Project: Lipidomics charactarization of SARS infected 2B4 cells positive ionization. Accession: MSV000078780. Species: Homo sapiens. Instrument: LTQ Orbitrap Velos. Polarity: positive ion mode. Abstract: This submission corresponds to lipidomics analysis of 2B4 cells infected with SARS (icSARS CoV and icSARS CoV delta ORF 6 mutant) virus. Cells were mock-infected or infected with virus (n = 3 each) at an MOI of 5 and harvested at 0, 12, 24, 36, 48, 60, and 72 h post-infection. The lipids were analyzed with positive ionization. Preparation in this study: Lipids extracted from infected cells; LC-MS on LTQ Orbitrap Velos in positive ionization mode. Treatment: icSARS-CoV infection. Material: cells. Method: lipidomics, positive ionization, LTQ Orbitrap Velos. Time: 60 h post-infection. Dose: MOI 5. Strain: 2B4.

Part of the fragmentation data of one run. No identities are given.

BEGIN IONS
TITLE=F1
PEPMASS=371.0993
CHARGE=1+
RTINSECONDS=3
285.0090 999
355.0690 360
91.0574 140
299.0617 68
268.9785 58
266.9981 50
149.0449 32
END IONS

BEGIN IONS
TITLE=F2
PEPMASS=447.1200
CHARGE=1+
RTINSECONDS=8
361.0254 999
343.0152 549
149.0447 335
261.0726 247
359.0293 179
360.0285 160
151.0407 154
158.9648 140
216.9491 119
149.0225 108
107.9657 90
326.9845 79
91.0571 79
167.0555 79
END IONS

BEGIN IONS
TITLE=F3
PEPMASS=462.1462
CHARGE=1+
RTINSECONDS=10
344.8669 999
229.9561 739
228.9720 534
362.9073 506
291.9395 500
362.8882 465
367.9212 443
366.8769 426
205.9568 413
402.9623 376
456.8573 374
160.9482 313
438.8517 297
187.9460 295
END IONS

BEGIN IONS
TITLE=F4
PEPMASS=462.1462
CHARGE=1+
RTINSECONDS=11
445.0925 999
420.8354 400
444.0500 330
417.9390 148
367.7703 121
401.9077 119
438.7212 89
398.9705 82
402.8820 82
347.9099 68
443.3637 58
415.3457 51
368.9790 49
389.9157 43
END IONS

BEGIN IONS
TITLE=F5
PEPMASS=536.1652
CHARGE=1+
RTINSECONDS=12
299.0612 999
281.0507 588
149.0447 410
415.0357 307
344.9760 245
167.0552 152
359.0280 149
223.0633 94
221.0841 92
341.0173 67
239.0945 58
END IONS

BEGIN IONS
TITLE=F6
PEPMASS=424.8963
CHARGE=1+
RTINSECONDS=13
158.9638 999
346.9519 104
347.9565 102
295.0508 76
211.1751 75
95.0858 74
407.2349 69
91.9998 59
306.2754 56
121.9282 52
152.0547 48
219.9134 47
346.9188 47
END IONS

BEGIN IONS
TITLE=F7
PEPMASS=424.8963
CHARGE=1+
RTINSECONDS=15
407.0993 999
406.0686 371
383.9036 275
158.8795 260
408.0356 181
311.0229 169
364.9902 164
382.8381 130
397.1764 129
389.0838 104
379.1117 104
381.1010 102
402.0186 98
415.4381 95
END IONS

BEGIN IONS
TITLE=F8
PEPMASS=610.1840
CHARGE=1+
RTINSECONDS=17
355.0693 999
285.0090 374
221.0839 270
299.0611 214
239.0944 148
149.0445 137
281.0508 135
400.9845 95
415.0357 95
418.9939 77
344.9760 71
167.0553 48
184.0732 42
91.0574 38
END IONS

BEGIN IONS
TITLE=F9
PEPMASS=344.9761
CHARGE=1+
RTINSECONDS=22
327.1290 999
326.2119 176
328.0971 130
329.0083 89
300.9778 68
283.1394 49
285.0951 39
303.9779 37
299.1414 34
233.1705 32
313.2509 31
END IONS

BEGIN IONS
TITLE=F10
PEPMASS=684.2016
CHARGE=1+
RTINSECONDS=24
359.0278 999
149.0446 451
341.0171 442
225.0428 359
285.0093 336
221.0840 327
299.0630 219
239.0943 194
355.0686 181
91.0573 161
281.0515 120
167.0557 95
324.9859 88
400.9854 49
END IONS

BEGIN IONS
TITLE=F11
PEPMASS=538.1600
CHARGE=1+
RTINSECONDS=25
301.0585 999
299.0613 908
149.0446 747
283.0478 573
417.0344 557
281.0505 522
300.0616 503
346.9734 301
521.9181 287
167.0553 239
282.0511 214
361.0249 201
151.0415 182
460.9510 143
END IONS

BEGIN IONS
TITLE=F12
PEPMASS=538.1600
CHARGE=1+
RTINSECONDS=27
521.1575 999
520.2651 682
519.3079 345
505.1498 332
529.0746 182
526.5663 147
494.2376 92
529.8634 90
521.9019 82
283.0277 80
281.0249 78
493.2878 71
503.2990 69
477.2374 67
END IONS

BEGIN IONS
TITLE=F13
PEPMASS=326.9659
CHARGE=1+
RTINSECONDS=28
308.1777 999
309.1740 863
251.0600 672
133.0417 171
280.1906 125
269.1464 123
177.0987 93
252.1412 87
281.1625 87
310.1436 73
291.1458 71
283.1513 65
221.1079 63
267.1264 62
END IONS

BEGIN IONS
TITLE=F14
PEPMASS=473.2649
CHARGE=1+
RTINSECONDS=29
429.2585 999
455.2413 916
142.9388 878
133.0860 843
409.1049 655
101.0600 557
121.1005 455
191.1068 398
111.0441 397
125.0958 393
437.2327 372
413.0913 367
289.1807 366
121.0636 361
END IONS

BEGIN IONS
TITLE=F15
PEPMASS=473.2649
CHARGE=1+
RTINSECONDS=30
455.2083 999
456.1742 301
429.2449 208
464.0561 181
437.1768 176
464.8331 149
473.2706 109
413.1948 81
411.2928 69
450.8740 63
461.6581 58
445.2641 57
438.2564 55
427.2971 54
END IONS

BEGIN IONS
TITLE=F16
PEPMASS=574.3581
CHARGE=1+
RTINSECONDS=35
556.3117 999
557.3002 763
539.3221 750
565.1995 234
385.2175 198
530.2839 191
538.3101 188
565.8961 164
521.4000 131
399.2303 110
369.1788 90
411.2601 86
514.2357 85
558.0615 70
END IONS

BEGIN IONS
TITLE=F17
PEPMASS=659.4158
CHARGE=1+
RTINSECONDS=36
133.0858 999
263.0450 266
177.1110 256
134.0891 211
331.9434 152
309.2797 150
272.2159 148
115.9465 146
452.5026 141
590.9728 132
303.2163 129
433.7608 128
576.9971 125
229.1711 124
END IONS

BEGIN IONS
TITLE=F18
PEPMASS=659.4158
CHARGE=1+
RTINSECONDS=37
641.4196 999
642.3585 607
650.5315 592
649.8085 338
623.2984 194
624.2965 189
615.3851 159
645.8809 143
599.3809 133
640.3561 103
643.3249 86
646.9465 84
598.4085 78
637.3754 75
END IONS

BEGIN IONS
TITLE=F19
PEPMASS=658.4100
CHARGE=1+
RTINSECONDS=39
641.4143 999
640.4210 825
645.8950 513
649.9644 478
623.3548 276
614.4093 169
605.5431 141
649.2654 125
639.3870 111
646.5206 104
598.3792 95
497.4064 91
621.7596 88
622.3929 88
END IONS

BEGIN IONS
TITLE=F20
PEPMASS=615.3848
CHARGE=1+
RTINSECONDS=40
597.3580 999
598.2888 632
606.1995 286
606.9913 253
602.2864 163
571.3443 145
579.3420 144
572.3476 136
580.4282 102
555.4066 95
599.0939 92
588.2347 79
595.0790 74
603.1224 70
END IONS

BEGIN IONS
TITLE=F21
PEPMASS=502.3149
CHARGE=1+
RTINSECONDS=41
121.0282 999
409.1064 496
485.1313 161
333.0728 136
475.0892 79
197.0601 73
133.0853 41
209.9344 39
165.0915 38
157.8949 37
246.2883 35
END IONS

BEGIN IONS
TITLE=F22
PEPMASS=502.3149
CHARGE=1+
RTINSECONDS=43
484.1570 999
485.2574 997
361.2326 317
458.0451 197
493.0014 190
494.0067 175
467.2784 156
466.2276 141
502.3159 134
415.1815 131
442.2614 107
441.3692 82
456.2994 77
480.1367 77
END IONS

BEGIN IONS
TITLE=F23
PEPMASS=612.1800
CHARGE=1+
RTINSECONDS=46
600.8600 999
357.0141 920
355.0430 483
594.4550 376
356.0179 303
595.2989 282
593.5339 129
579.2839 77
603.0536 75
373.1461 64
371.0710 61
415.3099 59
309.2690 57
283.0721 57
END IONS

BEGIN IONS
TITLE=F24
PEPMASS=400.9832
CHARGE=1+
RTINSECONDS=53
383.2136 999
300.1823 481
386.0054 313
301.2027 282
299.2429 262
391.9558 215
384.1383 196
365.1862 194
382.2820 191
329.0923 183
201.1782 152
357.1234 132
255.2532 102
341.1851 90
END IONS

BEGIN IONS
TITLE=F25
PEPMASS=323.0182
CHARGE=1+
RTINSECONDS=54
323.0181 999
304.0238 133
305.0270 38
295.0230 35
251.0343 26
175.0025 9
98.9839 8
END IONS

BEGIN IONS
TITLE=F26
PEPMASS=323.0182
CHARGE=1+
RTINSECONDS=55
305.1753 999
306.0657 221
265.1344 104
210.9754 98
295.2523 89
281.0935 86
279.1777 76
287.1605 73
314.3724 73
263.2093 70
209.0177 69
287.9892 69
235.1306 66
232.1360 62
END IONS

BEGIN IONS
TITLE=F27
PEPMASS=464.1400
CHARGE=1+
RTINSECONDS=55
404.9406 999
123.0555 288
216.2275 219
177.1416 205
267.1871 194
171.1398 190
312.7438 189
344.0063 182
308.0337 174
135.0599 167
210.1341 161
191.0675 160
END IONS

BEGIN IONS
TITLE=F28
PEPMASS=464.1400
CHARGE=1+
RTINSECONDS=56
446.1286 999
447.1286 833
455.0536 348
429.2511 137
420.2946 93
339.4112 86
455.8246 63
421.3012 54
423.0442 50
365.2409 50
459.1128 50
433.3697 49
405.2462 47
403.4527 46
END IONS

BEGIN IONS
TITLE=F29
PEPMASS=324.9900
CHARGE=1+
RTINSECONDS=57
324.9862 999
313.0033 8
297.0098 7
98.9845 7
END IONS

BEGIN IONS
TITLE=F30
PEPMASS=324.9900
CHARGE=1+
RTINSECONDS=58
307.1487 999
308.1950 209
281.2503 154
265.1149 140
255.1694 128
251.1673 124
297.0780 96
263.0375 84
211.1383 83
269.2170 80
289.2202 76
290.0907 76
279.2807 67
283.3434 65
END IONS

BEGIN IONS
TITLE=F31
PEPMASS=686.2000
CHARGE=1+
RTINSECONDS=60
674.4726 999
431.0467 641
668.4465 306
429.0435 296
430.1035 212
669.2839 187
355.1219 107
659.5768 105
642.3858 100
309.2540 99
343.0322 92
357.1258 82
650.4805 78
660.6377 72
END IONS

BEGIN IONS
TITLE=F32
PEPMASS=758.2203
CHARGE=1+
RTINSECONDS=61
605.6317 999
504.1516 645
748.1212 526
281.0630 483
741.1137 415
742.1200 380
282.0214 326
430.1016 290
429.0786 219
747.4755 206
732.7800 170
723.5543 151
309.2291 138
184.1324 128
END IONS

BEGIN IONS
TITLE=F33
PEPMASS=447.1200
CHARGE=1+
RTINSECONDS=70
431.0915 999
429.0201 254
430.0831 113
437.6632 43
343.0094 41
403.1885 37
END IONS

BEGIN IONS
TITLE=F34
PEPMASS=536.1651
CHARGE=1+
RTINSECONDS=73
299.0612 999
281.0508 602
149.0447 424
415.0357 354
344.9761 229
359.0279 155
167.0552 151
221.0841 89
223.0632 85
341.0171 78
520.9181 67
239.0948 53
326.9657 35
END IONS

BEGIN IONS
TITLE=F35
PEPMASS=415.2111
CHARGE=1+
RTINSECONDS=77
119.0276 999
295.0927 261
397.2900 217
277.0753 85
126.9551 74
133.0003 73
398.1124 63
247.0405 42
327.0391 39
278.9916 35
END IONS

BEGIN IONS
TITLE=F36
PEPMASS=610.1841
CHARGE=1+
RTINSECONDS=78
355.0695 999
285.0091 352
221.0841 232
299.0612 207
239.0947 147
281.0507 122
149.0448 121
400.9845 93
418.9944 89
415.0358 72
167.0553 51
344.9760 50
91.0573 43
268.9774 33
END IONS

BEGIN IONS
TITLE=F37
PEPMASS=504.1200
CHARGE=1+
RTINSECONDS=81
486.2546 999
487.1694 562
416.1181 283
281.0966 254
282.0422 245
485.2621 227
373.2666 219
495.8042 191
494.6577 181
493.0410 171
411.0674 129
459.7000 123
108.0600 120
492.1853 117
END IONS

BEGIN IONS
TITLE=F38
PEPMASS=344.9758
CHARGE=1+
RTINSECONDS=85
327.1528 999
328.9800 156
326.1610 147
328.2644 83
313.2955 50
315.1186 38
309.2964 33
301.1383 31
END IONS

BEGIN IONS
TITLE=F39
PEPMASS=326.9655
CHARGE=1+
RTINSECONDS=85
326.9627 999
98.9842 629
174.9921 155
233.0357 57
285.0096 44
308.0616 41
120.0477 31
133.0858 29
95.0854 23
297.0096 20
END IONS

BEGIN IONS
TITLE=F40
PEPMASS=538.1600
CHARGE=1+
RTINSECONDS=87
301.0584 999
149.0446 819
299.0614 774
283.0479 572
281.0508 520
521.9183 510
300.0623 415
346.9739 414
522.9156 342
460.9504 307
167.0554 247
151.0413 204
417.0330 196
344.9761 192
END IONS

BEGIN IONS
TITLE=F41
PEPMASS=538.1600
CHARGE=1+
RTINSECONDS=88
521.1066 999
505.0953 375
520.1610 188
282.9830 112
281.0193 83
519.3824 56
281.9830 48
529.2979 31
END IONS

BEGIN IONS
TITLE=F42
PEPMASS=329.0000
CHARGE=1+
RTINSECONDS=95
252.9665 999
311.2052 496
250.9866 456
174.9705 140
310.1961 72
312.1183 62
229.1782 52
176.9422 49
255.1794 34
269.1086 32
END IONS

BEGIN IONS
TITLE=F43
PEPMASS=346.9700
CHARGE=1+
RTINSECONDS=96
108.0442 999
329.0508 346
254.0452 74
311.0420 70
269.9772 67
239.0811 40
109.0472 34
346.9650 30
END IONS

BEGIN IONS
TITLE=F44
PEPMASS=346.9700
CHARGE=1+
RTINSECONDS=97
329.0837 999
328.2525 157
108.0491 143
330.1292 132
303.2550 66
311.2200 64
301.0365 63
259.2214 57
287.1761 50
249.2130 44
285.1689 42
304.2526 40
151.0176 36
305.8323 34
END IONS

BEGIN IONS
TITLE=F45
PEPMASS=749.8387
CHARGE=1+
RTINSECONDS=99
732.1453 999
731.3762 656
690.1768 323
717.0205 255
565.5676 231
706.8793 222
705.8411 194
631.4293 174
743.0065 167
651.4897 163
652.5259 147
660.3199 147
714.2523 135
604.5453 132
END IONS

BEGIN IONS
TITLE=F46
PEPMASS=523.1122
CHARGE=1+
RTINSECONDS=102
505.0618 999
506.0665 142
END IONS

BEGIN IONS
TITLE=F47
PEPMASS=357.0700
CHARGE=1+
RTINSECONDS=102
287.0062 999
357.0656 839
108.0442 381
285.0090 274
91.0574 193
286.0101 140
263.0439 77
270.9762 58
268.9980 40
106.9040 37
131.0616 34
246.9779 30
END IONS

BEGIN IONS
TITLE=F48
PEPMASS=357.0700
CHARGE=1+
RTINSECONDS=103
339.1892 999
340.1953 352
269.0472 305
340.9806 219
267.0674 196
313.3240 158
321.2689 122
311.2247 117
283.3014 116
245.1458 102
327.1017 87
133.0559 85
265.3139 84
299.0937 83
END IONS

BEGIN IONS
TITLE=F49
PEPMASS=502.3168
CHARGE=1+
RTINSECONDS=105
485.1278 999
121.0287 861
409.1076 414
475.0989 377
361.2798 372
355.9790 366
142.0739 354
407.8412 318
183.0598 311
287.0879 306
349.0728 303
203.9875 298
387.1257 280
157.1069 279
END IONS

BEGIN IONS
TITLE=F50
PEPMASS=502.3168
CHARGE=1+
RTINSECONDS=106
485.2849 999
484.2257 852
361.3469 388
415.2390 195
493.5464 151
458.1680 119
467.2699 109
459.3205 108
442.1510 104
478.3004 93
487.2671 81
480.4651 78
413.2364 77
466.2643 76
END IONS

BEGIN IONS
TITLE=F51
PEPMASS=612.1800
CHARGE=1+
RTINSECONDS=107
357.0668 999
355.0689 612
356.0701 479
285.0091 418
221.0838 302
287.0063 281
149.0445 186
299.0617 182
239.0945 177
301.0593 136
300.0626 133
420.9917 129
281.0512 120
286.0097 118
END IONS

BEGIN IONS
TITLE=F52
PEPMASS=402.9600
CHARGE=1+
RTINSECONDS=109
385.1657 999
386.0268 460
283.2994 404
384.2615 399
388.0046 363
394.0164 159
386.9537 142
329.1826 142
343.1753 139
284.2891 128
359.2947 119
367.2056 119
344.9185 80
360.8457 64
END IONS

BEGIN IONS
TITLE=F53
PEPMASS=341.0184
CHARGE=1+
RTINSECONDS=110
341.0148 999
324.9863 613
91.0574 240
171.1485 63
154.1218 54
95.0857 47
323.0135 36
109.1008 26
97.1006 19
END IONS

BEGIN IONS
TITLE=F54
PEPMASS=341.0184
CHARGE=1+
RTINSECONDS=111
323.1186 999
326.0865 150
322.2939 138
325.0089 115
324.1703 112
297.1874 70
281.1063 67
296.3185 58
267.2661 56
285.2665 46
284.1658 46
331.8702 43
305.2338 39
299.1831 38
END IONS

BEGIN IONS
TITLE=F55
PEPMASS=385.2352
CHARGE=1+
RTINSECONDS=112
367.1580 999
368.1136 342
341.0970 102
339.2986 98
255.1978 94
273.1543 89
369.0894 81
357.3143 72
259.2677 69
325.2618 64
327.1696 62
349.3192 55
375.9401 55
311.2554 55
END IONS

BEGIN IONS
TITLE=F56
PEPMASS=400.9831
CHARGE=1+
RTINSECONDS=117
383.2546 999
300.1195 437
385.9087 321
329.0794 245
299.1777 213
384.2344 211
201.0464 198
301.1353 178
392.1517 161
382.2661 146
365.2901 131
311.2152 116
283.2634 89
199.0259 88
END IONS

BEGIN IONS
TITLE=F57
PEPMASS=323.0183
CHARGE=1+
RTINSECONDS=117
323.0181 999
304.0236 130
305.0271 45
295.0236 33
251.0338 28
98.9841 16
175.0018 11
END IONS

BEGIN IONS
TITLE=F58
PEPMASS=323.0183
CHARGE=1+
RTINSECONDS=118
305.1772 999
306.0685 317
304.3607 189
287.3118 175
211.0062 163
263.2339 136
295.0465 115
288.0958 103
279.1270 100
212.9705 75
265.2824 63
313.9528 60
171.1037 59
278.2094 59
END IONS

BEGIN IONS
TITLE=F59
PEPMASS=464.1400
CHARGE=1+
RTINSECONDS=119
404.9402 999
406.9125 194
123.0560 184
296.9655 159
167.0854 145
325.9622 145
278.2384 143
304.7034 141
135.8845 138
449.6850 137
119.9157 135
174.1209 131
328.9442 123
END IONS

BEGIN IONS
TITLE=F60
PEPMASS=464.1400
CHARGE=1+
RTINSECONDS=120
446.1466 999
447.1563 962
454.9366 144
458.4819 110
429.2622 101
431.1421 81
356.4008 71
453.2086 57
402.4332 50
404.1160 50
405.0878 49
448.2196 44
366.3381 40
420.2420 40
END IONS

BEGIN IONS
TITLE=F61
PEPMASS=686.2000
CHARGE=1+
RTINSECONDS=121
431.0688 999
429.0290 565
674.5171 463
430.0841 444
668.4532 297
357.0674 206
669.3665 169
356.1424 136
355.0970 120
341.0167 114
343.0660 111
342.1397 99
642.2958 89
678.1741 61
END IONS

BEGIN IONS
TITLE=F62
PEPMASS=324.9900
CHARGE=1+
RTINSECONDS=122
324.9861 999
297.0102 11
252.0374 8
313.0056 7
121.1014 6
296.0276 6
END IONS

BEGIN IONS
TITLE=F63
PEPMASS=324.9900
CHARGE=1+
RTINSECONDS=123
307.1658 999
308.1511 186
306.2797 143
265.1339 111
255.2347 107
289.2959 103
279.1449 102
290.2508 82
263.1364 78
281.0934 74
282.2040 53
272.1763 51
280.2933 48
249.1368 47
END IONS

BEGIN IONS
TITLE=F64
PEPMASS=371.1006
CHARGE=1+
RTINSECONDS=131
285.0091 999
355.0692 406
91.0574 133
268.9776 88
268.2631 66
299.0610 54
111.0442 48
266.9966 42
133.0849 41
149.0429 35
128.9536 34
167.0522 32
END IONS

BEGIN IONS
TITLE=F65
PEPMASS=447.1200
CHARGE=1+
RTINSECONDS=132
361.0255 999
343.0148 417
149.0445 229
429.0413 223
359.0289 172
360.0275 150
401.0512 119
326.9868 107
151.0407 102
261.0729 100
412.0375 81
149.0224 77
385.0594 76
443.8778 75
END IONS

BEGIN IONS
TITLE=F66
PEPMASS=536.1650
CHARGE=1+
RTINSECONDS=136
299.0614 999
281.0508 615
149.0448 412
415.0359 336
344.9761 250
359.0280 157
167.0552 132
223.0632 93
221.0843 86
520.9176 70
341.0173 65
239.0948 58
326.9655 32
END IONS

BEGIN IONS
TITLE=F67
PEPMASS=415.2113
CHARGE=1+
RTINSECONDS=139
119.0340 999
295.0593 251
397.2177 142
126.9743 92
133.0075 64
277.1749 60
91.0840 39
398.1985 36
247.0974 32
279.1992 32
END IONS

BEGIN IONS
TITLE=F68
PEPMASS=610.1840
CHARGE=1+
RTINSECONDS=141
355.0692 999
285.0090 338
221.0840 251
299.0610 210
239.0943 137
281.0503 135
149.0446 118
400.9838 84
415.0354 70
418.9943 70
344.9751 66
167.0551 52
91.0573 51
END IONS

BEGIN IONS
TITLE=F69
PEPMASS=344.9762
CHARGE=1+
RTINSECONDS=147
327.0724 999
317.0913 328
326.0734 233
327.2307 203
313.2197 140
226.2168 132
269.9795 112
286.0063 101
326.2207 90
268.9782 78
99.9145 66
105.8968 64
99.0305 63
166.9053 63
END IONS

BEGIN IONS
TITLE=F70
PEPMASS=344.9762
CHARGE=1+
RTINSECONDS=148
327.1249 999
326.2586 213
328.9893 155
328.0543 72
299.2063 42
314.9617 37
313.2084 32
END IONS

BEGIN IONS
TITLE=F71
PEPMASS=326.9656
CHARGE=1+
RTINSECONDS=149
326.9623 999
98.9842 651
174.9919 145
308.0617 54
285.0099 45
233.0354 45
297.0104 28
95.0856 23
311.9392 20
END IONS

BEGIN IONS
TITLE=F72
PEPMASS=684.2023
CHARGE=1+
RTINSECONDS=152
359.0277 999
341.0171 595
355.0693 543
221.0840 324
429.0886 279
149.0446 239
225.0421 228
285.0093 207
299.0612 149
239.0931 126
281.0514 111
167.0558 79
418.9848 63
400.9783 56
END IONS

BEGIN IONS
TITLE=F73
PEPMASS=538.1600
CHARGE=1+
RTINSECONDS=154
301.0580 999
299.0611 822
149.0445 699
283.0476 517
417.0337 517
281.0502 498
300.0616 441
521.9162 392
346.9734 314
167.0552 250
522.9155 236
460.9503 223
282.0511 218
361.0257 205
END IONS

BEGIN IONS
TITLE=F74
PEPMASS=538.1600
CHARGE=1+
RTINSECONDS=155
521.1095 999
505.0802 352
520.1625 176
283.0326 91
280.9943 85
282.0685 45
519.3705 39
521.9512 38
END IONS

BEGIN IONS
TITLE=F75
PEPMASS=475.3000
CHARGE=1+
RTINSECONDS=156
419.2316 999
457.1949 356
416.2997 157
458.1378 136
431.0197 94
415.1938 93
432.1072 87
363.2070 77
466.4138 53
438.9452 51
459.1873 41
433.0062 40
460.1155 33
464.1455 32
END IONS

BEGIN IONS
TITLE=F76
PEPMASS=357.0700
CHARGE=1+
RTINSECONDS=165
340.0729 999
339.1362 825
269.0303 147
348.3892 115
341.0302 97
329.1218 94
313.0975 86
245.0048 86
287.1040 82
297.1417 80
266.9416 77
267.8958 61
265.2200 60
315.1204 42
END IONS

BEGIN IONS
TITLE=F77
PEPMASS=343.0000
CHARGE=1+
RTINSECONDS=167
326.9570 999
325.1957 502
240.1670 333
312.9797 285
324.3741 117
326.1057 107
243.1563 99
333.8561 76
299.2328 74
327.9130 44
283.1381 44
307.1677 40
247.1964 35
315.1608 32
END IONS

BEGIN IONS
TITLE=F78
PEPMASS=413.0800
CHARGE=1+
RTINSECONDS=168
413.0755 999
395.0652 89
301.1405 57
384.0487 27
394.0810 15
373.0914 14
385.0532 12
189.0156 11
341.0911 11
175.0023 10
207.0649 8
323.0804 8
304.0230 6
171.0053 6
END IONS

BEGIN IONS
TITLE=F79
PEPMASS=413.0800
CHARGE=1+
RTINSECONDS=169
395.1401 999
301.1596 891
396.0247 526
369.0248 217
394.2990 207
269.2234 113
404.7045 101
371.1006 97
366.9508 93
255.1804 91
353.1823 85
313.3270 83
339.2717 73
352.3282 66
END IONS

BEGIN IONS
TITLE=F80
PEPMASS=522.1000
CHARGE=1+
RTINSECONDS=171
505.1329 999
504.2344 862
503.2088 363
486.2246 121
513.1547 108
485.1898 107
477.8100 76
479.0142 63
513.9470 60
505.9748 54
184.1318 50
462.2888 47
459.2840 36
491.6905 36
END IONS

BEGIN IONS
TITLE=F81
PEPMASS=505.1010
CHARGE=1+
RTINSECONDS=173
487.2837 999
488.1456 791
461.2816 665
496.0054 365
283.0189 342
486.3031 304
281.1229 268
340.9887 222
108.0375 203
474.2830 200
417.1038 198
445.1358 177
469.1781 171
470.5634 137
END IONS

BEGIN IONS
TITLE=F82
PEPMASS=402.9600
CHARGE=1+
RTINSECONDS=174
385.1346 999
386.0793 582
283.2406 474
387.9468 446
359.1338 404
384.3287 352
393.8412 241
284.2852 149
361.0978 145
343.1609 126
358.0309 115
386.9547 106
367.2708 82
329.2612 75
END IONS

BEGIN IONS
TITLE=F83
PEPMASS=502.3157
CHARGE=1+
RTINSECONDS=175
485.1245 999
121.0282 742
475.0947 685
409.1075 541
368.3996 432
172.9501 429
145.1422 420
116.1384 418
148.9956 400
324.2287 394
98.8697 382
213.2198 360
END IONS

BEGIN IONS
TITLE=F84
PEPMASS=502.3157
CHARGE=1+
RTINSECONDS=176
485.2540 999
484.2219 946
361.3207 425
458.2558 274
493.5256 263
459.1580 181
467.3556 162
415.3309 158
460.1352 105
442.2606 104
492.6582 84
495.9272 76
474.4151 75
468.3050 75
END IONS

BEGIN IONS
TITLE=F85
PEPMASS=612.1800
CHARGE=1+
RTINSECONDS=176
357.0671 999
355.0695 565
356.0698 379
285.0087 332
287.0055 294
221.0843 210
149.0444 206
595.1121 188
301.0574 169
239.0935 166
299.0607 153
286.0082 139
183.0671 127
420.9896 116
END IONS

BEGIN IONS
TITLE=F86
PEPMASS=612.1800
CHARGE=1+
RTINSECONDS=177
357.0392 999
355.0668 475
356.0533 316
595.2057 260
594.2756 143
600.6849 133
603.0681 58
373.1827 52
283.0514 50
579.2316 47
568.1964 43
371.1853 40
596.0933 38
281.1020 33
END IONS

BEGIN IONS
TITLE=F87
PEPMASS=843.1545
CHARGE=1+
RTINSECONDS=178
412.0443 999
411.0602 728
808.1174 342
END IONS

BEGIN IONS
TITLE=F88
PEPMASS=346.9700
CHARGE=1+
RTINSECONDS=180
108.0442 999
329.0506 266
254.0442 89
269.9785 86
311.0416 79
239.0820 56
346.9713 42
109.0474 34
END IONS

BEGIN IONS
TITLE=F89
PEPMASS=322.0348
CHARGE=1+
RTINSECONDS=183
305.0057 999
286.9750 702
304.1135 525
269.0865 95
280.2126 81
294.2855 77
262.0162 37
264.3215 36
END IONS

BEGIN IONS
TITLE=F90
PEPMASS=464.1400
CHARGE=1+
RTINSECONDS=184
404.9404 999
446.0013 333
108.0224 192
334.3232 171
453.7104 149
194.7910 139
194.7824 132
END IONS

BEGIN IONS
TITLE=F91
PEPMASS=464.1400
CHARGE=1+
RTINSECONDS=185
446.1231 999
447.1109 785
403.9767 154
422.1284 122
429.2525 111
455.7263 102
455.0867 93
420.1776 62
442.8061 59
441.7935 43
419.1381 41
421.0810 37
378.3163 36
428.2452 35
END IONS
